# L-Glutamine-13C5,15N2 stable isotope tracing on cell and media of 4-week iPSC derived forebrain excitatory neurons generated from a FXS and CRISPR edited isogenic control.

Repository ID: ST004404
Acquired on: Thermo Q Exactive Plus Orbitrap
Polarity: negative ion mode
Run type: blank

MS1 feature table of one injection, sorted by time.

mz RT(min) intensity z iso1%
409.183 8.03 1.7e5 - -
206.070 8.05 3.6e5 - -
309.110 8.05 2.7e5 - -
155.079 8.05 1.8e5 - -
336.094 8.05 1.8e5 - -
112.015 8.05 1.4e5 - -
191.019 8.05 1.1e5 - -
547.259 8.05 1.0e5 - -
132.037 8.07 2.2e5 - -
127.039 8.07 2.2e5 - -
456.185 8.07 1.8e5 - -
580.153 8.08 5.9e4 - -
74.023 8.10 4.8e5 - -
411.198 8.10 4.1e5 1 19
152.010 8.10 2.9e5 - -
599.248 8.10 2.1e5 - -
554.158 8.10 1.7e5 - -
423.131 8.10 1.6e5 - -
286.061 8.10 1.5e5 - -
331.141 8.10 1.4e5 - -
135.011 8.10 1.4e5 - -
234.063 8.10 1.1e5 - -
238.082 8.10 9.8e4 - -
340.203 8.10 6.7e4 - -
551.211 8.10 2.4e5 - -
504.164 8.10 1.4e5 - -
458.186 8.10 1.2e5 - -
690.226 8.10 1.2e5 - -
367.081 8.10 1.0e5 - -
246.076 8.10 9.4e4 - -
124.006 8.12 4.9e5 - -
331.132 8.12 4.7e5 - -
278.092 8.12 3.0e5 - -
152.051 8.12 2.9e5 - -
559.197 8.12 2.2e5 - -
517.173 8.12 1.9e5 - -
242.051 8.12 1.8e5 - -
278.981 8.12 6.6e4 - -
598.253 8.12 6.2e4 - -
558.200 8.13 6.4e4 - -
600.252 8.13 5.3e4 - -
121.028 8.14 5.5e5 - -
384.104 8.14 3.6e5 - -
165.018 8.14 3.3e5 - -
243.018 8.14 1.8e5 - -
115.051 8.14 1.4e5 - -
439.140 8.14 1.4e5 - -
147.029 8.14 1.2e5 - -
380.137 8.14 8.6e4 - -
370.113 8.14 5.9e4 - -
318.120 8.14 5.7e4 - -
488.186 8.14 5.1e4 - -
564.279 8.15 3.7e5 1 17
470.132 8.15 1.3e5 - -
325.053 8.15 8.5e4 - -
664.251 8.15 7.6e4 - -
419.184 8.15 6.4e4 - -
189.077 8.17 5.5e5 - -
424.127 8.17 5.2e5 1 19
133.058 8.17 4.4e5 - -
89.055 8.17 4.1e5 - -
116.024 8.17 3.8e5 - -
177.077 8.17 3.6e5 - -
384.054 8.17 3.6e5 1 16
173.046 8.17 3.5e5 - -
210.078 8.17 3.5e5 - -
144.056 8.17 3.4e5 - -
190.072 8.17 3.3e5 - -
132.032 8.17 3.1e5 - -
228.089 8.17 2.9e5 - -
153.078 8.17 2.9e5 - -
125.035 8.17 2.7e5 - -
105.050 8.17 2.7e5 - -
174.077 8.17 2.7e5 - -
108.044 8.17 2.7e5 - -
225.089 8.17 2.4e5 - -
188.058 8.17 2.4e5 - -
147.055 8.17 2.3e5 - -
218.067 8.17 2.2e5 - -
105.063 8.17 2.2e5 - -
255.100 8.17 2.2e5 - -
244.084 8.17 2.0e5 - -
96.044 8.17 1.9e5 - -
323.079 8.17 1.9e5 - -
588.211 8.17 1.8e5 - -
193.072 8.17 1.8e5 - -
138.055 8.17 1.7e5 - -
239.105 8.17 1.6e5 - -
191.019 8.17 1.6e5 - -
110.071 8.17 1.6e5 - -
103.998 8.17 1.5e5 - -
410.148 8.17 1.5e5 - -
226.073 8.17 1.5e5 - -
274.074 8.17 1.3e5 - -
230.104 8.17 1.2e5 - -
136.039 8.17 1.1e5 - -
254.104 8.17 1.1e5 - -
242.104 8.17 1.0e5 - -
280.096 8.17 9.5e4 - -
253.084 8.17 9.3e4 - -
